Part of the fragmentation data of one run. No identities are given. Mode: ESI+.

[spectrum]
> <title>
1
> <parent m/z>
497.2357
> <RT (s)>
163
       mz abundance
-------------------
 437.2376        12
 495.2418       100
 497.2368        30

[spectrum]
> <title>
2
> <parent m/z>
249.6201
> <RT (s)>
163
       mz abundance
-------------------
 107.0499         9
 124.0915         8
 139.0521        17
 143.0021         8
 145.0177        35
 155.0678         8
 161.0643        26
 163.0236        11
 183.0803        39
 186.0909         8
 189.0433        19
 205.0905        47
 207.0533        50
 215.0450         8
 218.0985        14
 225.0570         8
 227.1071       100
 233.0676        13

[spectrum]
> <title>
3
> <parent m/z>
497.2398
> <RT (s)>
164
       mz abundance
-------------------
 437.2367        11
 495.2413       100
 497.2386        13

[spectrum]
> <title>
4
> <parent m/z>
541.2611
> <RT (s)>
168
       mz abundance
-------------------
 257.0965         2
 481.2644        13
 482.2719         4
 539.2673       100
 541.2630        92

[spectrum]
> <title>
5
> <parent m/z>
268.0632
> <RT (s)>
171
       mz abundance
-------------------
 121.1041        10
 133.0665        10
 136.0676        12
 159.0804        13
 161.1371        11
 164.1070        13
 175.1227        10
 179.1041        18
 191.0409        33
 217.1280        11
 221.0818        10
 221.1518        15
 224.0357        10
 233.1541        10
 234.0847        10
 250.0554       100
 251.0501        10
 268.0652        66

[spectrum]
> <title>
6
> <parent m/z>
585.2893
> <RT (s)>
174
       mz abundance
-------------------
 525.2845        14
 526.2907         3
 583.2939       100
 585.2914        51

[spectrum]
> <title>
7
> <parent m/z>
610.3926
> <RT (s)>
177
       mz abundance
-------------------
  87.0438         5
  89.0594        30
 133.0851        30
 134.0907         2
 175.0954         2
 177.1120        12
 221.1386         4
 309.1915         2
 591.3593        43
 592.3648        13
 593.3653         3
 608.3846       100
 610.3893         7

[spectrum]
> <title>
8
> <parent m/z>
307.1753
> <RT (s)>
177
       mz abundance
-------------------
  89.0581       100
 133.0852        27
 134.0928        21
 138.0913        24
 139.1151        16
 148.0828        17
 166.0902        30
 175.0946        19
 178.1174        15
 182.0788        16
 184.1010        15
 188.0997        16
 203.0659        15
 218.0821        18
 221.1483        26
 225.0928        15
 283.1747        26
 287.1535        22

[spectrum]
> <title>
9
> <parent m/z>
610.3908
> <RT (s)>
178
       mz abundance
-------------------
  87.0433         2
  89.0595        19
 133.0853        19
 177.1123        11
 221.1384         3
 591.3589        44
 592.3608        13
 593.3663         3
 608.3857       100
 610.3911         7

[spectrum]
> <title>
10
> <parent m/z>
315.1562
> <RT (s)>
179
       mz abundance
-------------------
  89.0572        10
 116.9021         7
 133.0865        13
 145.0179         6
 175.1203         6
 177.1117        14
 189.0480         7
 196.0813        11
 207.0547         8
 240.1040         6
 251.0768         7
 253.1818         7
 271.1282         8
 277.0912         7
 293.1422        24
 297.1109        11
 298.1151         7
 315.1573       100

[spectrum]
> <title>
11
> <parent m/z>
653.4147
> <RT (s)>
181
       mz abundance
-------------------
  87.0426         3
  89.0592        49
  90.0630         3
 131.0694         4
 133.0849        50
 134.0888         4
 175.0943         3
 177.1126        21
 178.1192         4
 221.1394         5
 265.1648         4
 309.1862         3
 353.2119         4
 397.2411         3
 635.3854       100
 636.3840        24
 637.3918         7
 653.4152        98

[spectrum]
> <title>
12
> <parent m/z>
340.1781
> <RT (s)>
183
       mz abundance
-------------------
 107.0493         2
 111.0469         3
 146.0258         2
 156.0762         2
 166.0920         2
 174.0807         2
 202.1272         2
 214.2270         2
 254.0279         2
 259.0925         2
 304.1225         2
 321.0354         2
 321.1334         3
 325.0148         2
 337.1978         2
 337.6710         2
 338.1865         5
 340.1796       100

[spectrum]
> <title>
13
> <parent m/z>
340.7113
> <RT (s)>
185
       mz abundance
-------------------
  80.0543        26
  87.0429         7
  89.0586       100
  90.0634         5
 102.0673        16
 111.0718         3
 115.0784         3
 124.0810        23
 131.0721         3
 133.0850        86
 146.0938         6
 155.0991        28
 164.1139         3
 177.1101        28
 178.1148         3
 199.1266        14
 221.1380        10
 339.1295         6

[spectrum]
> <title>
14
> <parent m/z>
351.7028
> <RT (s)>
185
       mz abundance
-------------------
  87.0455         6
  89.0598       100
 122.0620         5
 131.0721         6
 133.0867        54
 144.0776        64
 166.0896        40
 175.0998         5
 177.1122        30
 188.1033        30
 210.1129        11
 221.1365        16
 232.1286        17
 240.1545         5
 254.1446         6
 283.1703         5
 288.1561         4
 351.7025         8

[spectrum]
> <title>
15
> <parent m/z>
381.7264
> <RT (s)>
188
       mz abundance
-------------------
  89.0590       100
  90.0652        12
 133.0851       100
 134.0781        10
 144.0779        25
 155.1007        11
 166.0906        60
 177.1116        29
 179.1279        10
 188.1038        62
 210.1159        46
 232.1266        30
 283.1809        11
 331.6724        11
 362.7247        24
 370.7357        10
 373.2123        51
 379.2398        11

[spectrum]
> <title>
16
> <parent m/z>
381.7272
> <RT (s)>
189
       mz abundance
-------------------
  89.0595        94
 133.0852       100
 144.0773        23
 155.1015        10
 166.0905        73
 175.0967         8
 177.1113        25
 188.1024        61
 210.1163        18
 221.1381        25
 232.1288        28
 240.1168         8
 254.1444        19
 265.1396         7
 359.1840         8
 362.2316        10
 362.7249        15
 373.2144        66

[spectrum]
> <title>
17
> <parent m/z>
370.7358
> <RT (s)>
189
       mz abundance
-------------------
  80.0542         7
  87.0419         7
  89.0589       100
 103.0377         9
 111.0720        14
 124.0812         8
 133.0866        60
 144.0785        16
 146.0952         7
 155.0991        41
 164.1139         8
 166.0886        12
 177.1129        42
 199.1240        11
 221.1385        28
 222.1472         8
 265.1679         8
 362.2228        10

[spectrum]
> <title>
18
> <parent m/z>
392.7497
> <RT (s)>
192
       mz abundance
-------------------
  80.0542         6
  89.0590        99
 102.0672        10
 124.0790        14
 133.0849       100
 144.0777         8
 146.0940         5
 155.1014        21
 156.1018         5
 177.1109        40
 188.1023        17
 199.1249        16
 210.1212         6
 221.1395        31
 243.1534        13
 265.1711         6
 384.2276        10
 391.1983        12

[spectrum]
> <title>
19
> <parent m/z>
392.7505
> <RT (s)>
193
       mz abundance
-------------------
  80.0540        15
  89.0593        91
 103.0366        10
 133.0852       100
 144.0793        16
 146.0939        23
 155.1008        23
 166.0915        10
 177.1103        54
 199.1243        20
 221.1345        22
 232.1281         8
 243.1556        11
 265.1635        11
 371.2271        10
 384.2372        16
 384.7337        10
 391.1942        14

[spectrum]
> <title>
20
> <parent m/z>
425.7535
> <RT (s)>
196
       mz abundance
-------------------
  80.0540        12
  89.0587       100
 133.0853        89
 144.0780        28
 155.0990        15
 166.0907        48
 177.1126        40
 188.1019        35
 199.1248        14
 210.1154        42
 221.1396        17
 232.1298        19
 254.1385        15
 406.2471        13
 406.7458        10
 407.2490        11
 417.2403        59
 417.7469        14

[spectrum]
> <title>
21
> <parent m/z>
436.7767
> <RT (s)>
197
       mz abundance
-------------------
  87.0448         7
  89.0594       100
  90.0649         6
 133.0851        86
 134.0916         7
 144.0770        14
 155.0963        19
 166.0906        29
 177.1130        48
 188.1038        12
 199.1262        14
 210.1138         9
 221.1367        26
 243.1503         6
 265.1662        15
 309.1906        10
 428.2612        15
 435.2197        19

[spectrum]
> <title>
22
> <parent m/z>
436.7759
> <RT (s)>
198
       mz abundance
-------------------
  89.0589        94
 124.0793        10
 133.0860       100
 134.0898         7
 144.0781        12
 146.0933         9
 155.0988        26
 166.0903        23
 177.1113        67
 188.1045        12
 199.1250        19
 221.1378        31
 232.1283         7
 243.1525        16
 265.1651        13
 428.2645        11
 428.7654         9
 435.2228        14

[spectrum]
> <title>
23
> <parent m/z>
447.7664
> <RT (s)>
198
       mz abundance
-------------------
  89.0593        82
 133.0849       100
 144.0780        38
 166.0907        45
 177.1105        54
 188.1040        26
 193.0491        27
 199.1236        14
 210.1163        37
 221.1389        25
 232.1308        24
 254.1451        33
 417.2401        16
 428.2643        22
 436.7727        17
 437.2692        12
 439.2530        58
 439.7572        39

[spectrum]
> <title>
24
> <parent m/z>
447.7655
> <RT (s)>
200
       mz abundance
-------------------
  80.0534        15
  87.0461        11
  89.0592       100
 102.0676         9
 103.0379        15
 133.0851        97
 155.1006        15
 166.0902        24
 177.1102        52
 188.1073        25
 193.0500        53
 199.1247        12
 210.1139        12
 221.1373        10
 232.1285        10
 428.2669        12
 431.1870        11
 439.2591        10

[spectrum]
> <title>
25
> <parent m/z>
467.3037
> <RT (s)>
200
       mz abundance
-------------------
  87.0459        11
  89.0596        93
 102.0688        10
 133.0850       100
 144.0793        16
 166.0867        13
 177.1116        38
 188.1019        14
 210.1151        15
 221.1365        17
 232.1306        23
 243.1512        13
 254.1421        11
 450.2721        29
 450.7826         9
 458.7905        18
 461.2695        56
 465.2524        22

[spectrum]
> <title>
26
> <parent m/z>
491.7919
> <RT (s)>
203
       mz abundance
-------------------
  87.0426        17
  89.0594       100
 133.0849        99
 144.0752        19
 166.0931        31
 177.1116        57
 188.1054        40
 193.0484        33
 210.1185        25
 221.1335        18
 232.1274        21
 276.1563        19
 472.2890        15
 472.7944        17
 481.3033        22
 483.2802        76
 483.7758        34
 484.2850        15

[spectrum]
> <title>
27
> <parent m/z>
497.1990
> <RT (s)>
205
       mz abundance
-------------------
  87.0445        12
  89.0584        55
 102.0673         9
 124.0805         7
 131.0742         8
 133.0852       100
 134.0892         6
 146.0943         9
 177.1119        49
 178.1144         7
 199.0986         8
 265.1592         7
 490.2754         8
 494.2693        49
 494.7712        48
 495.2057         7
 495.2772        13
 497.2003        99

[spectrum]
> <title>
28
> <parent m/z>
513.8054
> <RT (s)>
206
       mz abundance
-------------------
  89.0595        83
 124.0796        19
 133.0852       100
 166.0878        34
 177.1116        58
 188.1028        21
 210.1156        38
 221.1333        16
 254.1445        28
 265.1609        25
 276.1557        19
 494.2918        43
 495.2930        20
 502.8247        27
 503.3160        22
 505.2955        85
 505.7957        43
 513.8076        21

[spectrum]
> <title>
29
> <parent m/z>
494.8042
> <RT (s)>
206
       mz abundance
-------------------
  80.0560        10
  89.0590        50
 102.0672        19
 124.0807        14
 133.0853       100
 134.0908        11
 144.0776         6
 146.0953        10
 155.0990        21
 177.1111        60
 190.1196         6
 199.1272         9
 219.1282         8
 221.1415        13
 327.2060         6
 475.2148         6
 493.2731         8
 493.2990         8

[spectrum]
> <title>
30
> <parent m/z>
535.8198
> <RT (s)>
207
       mz abundance
-------------------
  89.0596        81
 133.0865       100
 144.0749        22
 149.0229        21
 177.1130        65
 193.0485        77
 210.1149        22
 232.1324        14
 237.0762        14
 254.1367        23
 276.1586        15
 298.1716        15
 519.2416        36
 525.3284        27
 527.3066        58
 527.8061        21
 533.8476        18
 535.8259        27

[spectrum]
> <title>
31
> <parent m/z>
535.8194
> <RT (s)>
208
       mz abundance
-------------------
  89.0595        65
 133.0851       100
 166.0929        24
 177.1129        43
 188.1042        21
 193.0497        74
 210.1181        27
 221.1384        19
 232.1302        19
 237.0776        21
 254.1436        30
 276.1525        23
 519.2385        29
 524.8283        28
 527.3054        55
 527.8073        24
 528.3116        15
 535.8136        58

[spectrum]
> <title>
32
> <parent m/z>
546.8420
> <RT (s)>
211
       mz abundance
-------------------
  87.0444        14
  89.0602        68
 133.0849       100
 134.0876        16
 144.0784        18
 155.0962        13
 166.0905        21
 177.1124        49
 188.1034        16
 199.1257        20
 210.1174        22
 221.1379        50
 232.1302        22
 243.1529        16
 265.1631        16
 538.3267        14
 545.2925        23
 546.8373        13

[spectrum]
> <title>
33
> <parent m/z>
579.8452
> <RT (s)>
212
       mz abundance
-------------------
  89.0586        56
 133.0868        72
 177.1105        37
 188.1012        14
 193.0491        90
 210.1201        17
 221.1412        19
 232.1258        14
 237.0779        15
 369.1506        14
 563.2693        41
 564.2743        23
 568.8631        15
 569.3557        21
 571.3306        29
 571.8397        29
 577.8779        18
 579.8449       100

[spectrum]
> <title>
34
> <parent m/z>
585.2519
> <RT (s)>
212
       mz abundance
-------------------
  89.0588         4
 155.0687         4
 160.0485         2
 187.0842         2
 193.0512         2
 338.6560         2
 350.6778         2
 397.2118         3
 400.0894         2
 470.2919         2
 515.1455         2
 564.2835         2
 582.2531         3
 582.3225       100
 582.8256        52
 583.2607         2
 583.3265        25
 585.2511        87

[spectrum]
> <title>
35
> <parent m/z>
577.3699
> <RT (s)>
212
       mz abundance
-------------------
  80.0554        15
  89.0584        66
 133.0862       100
 149.0224        18
 177.1117        69
 193.0495        93
 210.1141        19
 221.1397        16
 232.1327        21
 254.1427        31
 274.1772        16
 276.1562        16
 563.2719        31
 568.8642        45
 569.3583        22
 571.3314        54
 571.8314        21
 577.3661        29

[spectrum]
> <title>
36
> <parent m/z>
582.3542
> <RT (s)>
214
       mz abundance
-------------------
  87.0442        26
  89.0587        77
 133.0853       100
 155.0987        17
 175.0957         9
 177.1120        73
 193.0461         9
 199.1264        33
 221.1379        36
 243.1543        17
 265.1689         9
 563.2623        11
 571.3371        15
 571.8361        10
 579.3126        12
 579.8467        16
 580.2953        12
 580.3541        11

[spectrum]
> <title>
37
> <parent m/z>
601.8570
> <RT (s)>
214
       mz abundance
-------------------
  89.0594        80
 131.0714        16
 133.0867       100
 144.0785        29
 177.1123        90
 188.1037        24
 221.1395        42
 232.1274        35
 254.1457        24
 262.1324        20
 276.1496        17
 591.8714        20
 593.3435        53
 593.8383        32
 594.3480        16
 599.2617        17
 599.3818        53
 601.8575        87

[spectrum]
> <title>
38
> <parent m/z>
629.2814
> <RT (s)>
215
       mz abundance
-------------------
 187.0641         3
 224.1449         2
 240.1106         2
 243.1176         2
 259.0936         3
 351.1681         2
 386.1031         2
 418.1794         2
 474.1814         3
 503.2441         2
 610.2990         2
 618.7461         3
 626.2556         5
 626.2911         5
 626.3480        43
 626.8572        40
 627.3518        17
 629.2806       100

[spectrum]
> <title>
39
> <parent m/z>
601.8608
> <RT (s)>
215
       mz abundance
-------------------
  80.0536        15
  87.0439        24
  89.0585        82
 124.0834        13
 133.0867       100
 166.0911        11
 177.1116        62
 199.1210        10
 210.1164        14
 221.1413        21
 232.1214        13
 243.1555        11
 309.1901        10
 590.8776        16
 593.3475        34
 593.8434        10
 599.3844        25
 601.8632        62

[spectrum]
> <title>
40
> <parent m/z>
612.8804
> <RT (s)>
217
       mz abundance
-------------------
  89.0589        56
 133.0858       100
 177.1158        16
 188.1020        22
 199.1243        11
 221.1417        28
 262.1371        10
 317.7088        12
 359.1637         9
 384.0578        10
 483.7633         9
 554.1905        11
 569.3698        10
 601.3252         9
 604.3828        11
 611.1984         9
 611.3109        19
 612.8730        14

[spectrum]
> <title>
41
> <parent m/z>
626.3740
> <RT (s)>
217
       mz abundance
-------------------
  89.0603        22
 133.0856        23
 177.1131        24
 178.1161         5
 188.1027         6
 193.0500        13
 199.1209         6
 221.1388         6
 227.9268         5
 229.9190         5
 245.9365        11
 541.0162         8
 623.0338       100
 623.8715        18
 624.0309        35
 624.3195         6
 624.3702        15
 624.8727         8

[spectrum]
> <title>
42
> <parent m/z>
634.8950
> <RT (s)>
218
       mz abundance
-------------------
  89.0600        77
 131.0671        10
 133.0850       100
 166.0949        14
 177.1125        44
 199.1254        12
 221.1366        36
 243.1541        19
 254.1424        21
 265.1623        24
 287.1783        13
 309.1909        10
 317.7044        11
 626.3666        10
 631.3705        14
 633.2975        11
 633.3371        19
 634.8941        15

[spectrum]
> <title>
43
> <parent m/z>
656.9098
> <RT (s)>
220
       mz abundance
-------------------
  89.0597       100
 133.0850        71
 144.0770        19
 166.0954        27
 177.1152        18
 188.1034        18
 210.1177        17
 221.1389        38
 232.1308        22
 243.1476        23
 251.1499        16
 265.1688        25
 295.6975        14
 388.2631        20
 536.1979        15
 606.3663        16
 655.3548        42
 656.9070        41

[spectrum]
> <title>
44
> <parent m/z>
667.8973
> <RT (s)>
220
       mz abundance
-------------------
  87.0459        16
  89.0590        80
 117.0868        15
 133.0864        80
 149.0251        15
 166.0906        27
 177.1110        42
 193.0492       100
 221.1369        18
 232.1316        26
 237.0726        22
 309.1950        16
 656.9043        35
 657.4086        16
 659.3909        25
 665.4283        65
 665.9193        39
 667.9001        80

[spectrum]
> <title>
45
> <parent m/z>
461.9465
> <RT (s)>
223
       mz abundance
-------------------
  80.0541        51
  87.0464        20
  89.0603        37
 102.0676        33
 117.0888        18
 124.0832        34
 133.0856       100
 143.0101        13
 146.0926        14
 177.1125        44
 199.1258        25
 205.0986        30
 243.1283        11
 252.1611        10
 281.0590        11
 443.0741        10
 459.2380        17
 460.2388        23

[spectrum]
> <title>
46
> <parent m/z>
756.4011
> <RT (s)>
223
       mz abundance
-------------------
 133.0858        29
 149.0226        40
 193.0497       100
 225.0987        10
 237.0765        41
 315.0246        11
 337.1146         9
 347.0388        10
 394.1769        13
 418.1432        11
 491.2149        10
 562.1505        10
 601.3265         9
 679.7637        10
 712.2319        10
 735.2719         9
 752.2894         9
 756.4061        90

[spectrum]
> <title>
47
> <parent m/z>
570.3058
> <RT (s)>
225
       mz abundance
-------------------
 121.0992         7
 133.0849         8
 162.1381         9
 255.2162        17
 256.2145         7
 312.1388         7
 353.1730        17
 394.3105         9
 395.3195         7
 412.3211        29
 430.3229         8
 463.2530        13
 472.3377         8
 510.2930        50
 551.2589         7
 552.2882         8
 567.3671        13
 570.3090       100

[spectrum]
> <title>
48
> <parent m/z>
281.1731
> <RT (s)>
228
       mz abundance
-------------------
 109.9693         7
 116.9857         5
 127.1123         8
 135.0802         6
 149.0943         7
 150.0643        10
 180.0896         7
 181.0652         5
 183.1208         6
 191.1144         6
 229.0923         8
 241.1125         6
 265.1094        13
 265.1396         7
 265.1780         6
 267.0688         7
 279.1623         5
 281.1701       100

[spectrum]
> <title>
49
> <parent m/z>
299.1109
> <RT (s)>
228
       mz abundance
-------------------
 132.9534         9
 164.0661         9
 165.8159        13
 178.9618         7
 182.0788         8
 184.0917         7
 199.0404         9
 199.1435         8
 201.1266         8
 207.0719         8
 215.1095        12
 219.1008        10
 235.1238        10
 247.1489         9
 279.1335         8
 285.1881         8
 297.1731        10
 299.1121       100

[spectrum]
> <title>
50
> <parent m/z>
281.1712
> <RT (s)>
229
       mz abundance
-------------------
  84.9596        11
 113.0977         8
 115.0396        12
 163.1036         7
 165.1260         7
 171.9753         8
 199.1729        15
 200.0847         8
 201.0746        14
 203.0154         6
 218.1898         9
 225.2120         5
 233.0852         9
 265.2518         7
 269.1321        10
 273.0857         9
 276.7843        11
 281.1722       100

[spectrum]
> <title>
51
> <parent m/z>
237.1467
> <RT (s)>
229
       mz abundance
-------------------
 123.0811         7
 123.1169         7
 142.1193         8
 151.0420         6
 160.0862         6
 171.1226         7
 181.0831         8
 185.0922        12
 189.0513         7
 190.9921         5
 191.0248         5
 202.8658         6
 213.1336         8
 214.9822         6
 215.1156         8
 237.1478       100

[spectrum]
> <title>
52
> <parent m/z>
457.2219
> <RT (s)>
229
       mz abundance
-------------------
  95.0463        22
 145.0674        15
 181.1008        15
 199.1490        16
 215.0490        14
 227.1807        24
 291.1390        20
 315.1821        16
 343.1620        27
 351.1916        17
 355.1700        24
 369.2112        17
 381.1775        19
 421.2024        18
 437.2086        18
 454.2412        19
 455.2103        17
 457.2242       100

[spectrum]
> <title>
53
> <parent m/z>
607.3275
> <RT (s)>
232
       mz abundance
-------------------
 120.0784        12
 180.1035        11
 190.1208        14
 229.1479         9
 285.1063         9
 303.1663        17
 317.1475        49
 318.1577        11
 349.7030         9
 388.1900         9
 428.6525        11
 586.2821        11
 590.3230         8
 604.2812         9
 604.3651         8
 605.2902        13
 605.4739         9
 607.3329       100

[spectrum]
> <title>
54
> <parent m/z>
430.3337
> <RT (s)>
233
       mz abundance
-------------------
 115.0512         8
 163.1254         8
 185.0491        11
 191.1425         9
 197.1358         8
 199.1225         8
 275.1928         9
 288.1277         8
 301.1263        10
 330.0866         9
 344.9866         8
 359.2047        17
 384.1823         8
 412.2525         8
 415.1283         8
 428.2656         8
 428.7292        14
 430.3304       100

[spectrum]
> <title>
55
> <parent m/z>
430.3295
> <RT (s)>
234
       mz abundance
-------------------
 123.0820        14
 128.0810        16
 138.0885        13
 147.0433        15
 163.0589        15
 166.1234        14
 177.0672        16
 215.1398        15
 224.0264        16
 235.1082        18
 244.0919        14
 335.1307        15
 352.2069        14
 366.1971        16
 411.2927        23
 418.2256        15
 421.6761        17
 430.3276       100

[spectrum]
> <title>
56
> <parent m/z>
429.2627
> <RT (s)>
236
       mz abundance
-------------------
  89.0580         8
  90.0663         8
 111.0440         8
 175.0903         8
 200.1073        11
 218.0835         7
 249.1523         7
 263.1607         7
 265.1928         8
 293.2272         7
 311.1688         7
 355.0643         7
 368.1202         9
 371.7091         8
 414.2213        11
 427.1712         9
 427.2540        17
 429.2653       100

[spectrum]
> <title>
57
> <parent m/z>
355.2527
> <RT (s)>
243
       mz abundance
-------------------
  81.0674         8
  86.0966         6
 102.0933         7
 126.0773         6
 155.0847         7
 183.0880         8
 185.1366         6
 203.1086         6
 245.1591         7
 249.1816         7
 254.1013        11
 283.1303         9
 284.9037         7
 293.1324         7
 295.0640         7
 332.2096         7
 353.2296         8
 355.2562       100

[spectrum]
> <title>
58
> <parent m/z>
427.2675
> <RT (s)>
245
       mz abundance
-------------------
  89.0602        17
  97.1011        13
 117.0920        28
 175.1347        30
 176.1434        15
 211.0796        14
 233.1785        17
 246.1528        14
 291.1742        14
 357.1987        15
 365.2172        15
 408.2809        19
 410.2929        14
 413.2151        16
 424.3088        25
 425.1743       100
 425.2357        26
 425.2834        42

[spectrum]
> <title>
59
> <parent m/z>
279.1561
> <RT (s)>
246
       mz abundance
-------------------
 123.1145         6
 126.1045         8
 131.9756         6
 133.0427         5
 144.0463         7
 145.1012         8
 178.1658         8
 215.0671         6
 231.0282         6
 238.0524         6
 242.1386         6
 243.2173         5
 261.1212         6
 265.1578         6
 267.1099         7
 269.1211         8
 276.1252         8
 279.1537       100

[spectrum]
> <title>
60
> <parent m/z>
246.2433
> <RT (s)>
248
       mz abundance
-------------------
  81.0678         3
  88.0753         4
 124.0849        22
 125.0897         4
 161.0659         6
 171.8789         6
 185.1283         3
 201.1468         6
 208.0252         3
 221.9247         3
 224.1122         6
 233.1358         4
 246.2406       100

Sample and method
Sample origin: Homo sapiens
Instrument: maXis impact HD
Extract: 90% ethanol-water
Material: stool (fecal swab)
Method: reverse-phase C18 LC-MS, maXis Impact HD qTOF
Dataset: American Gut Phase 1 - Metabolomics
Accession: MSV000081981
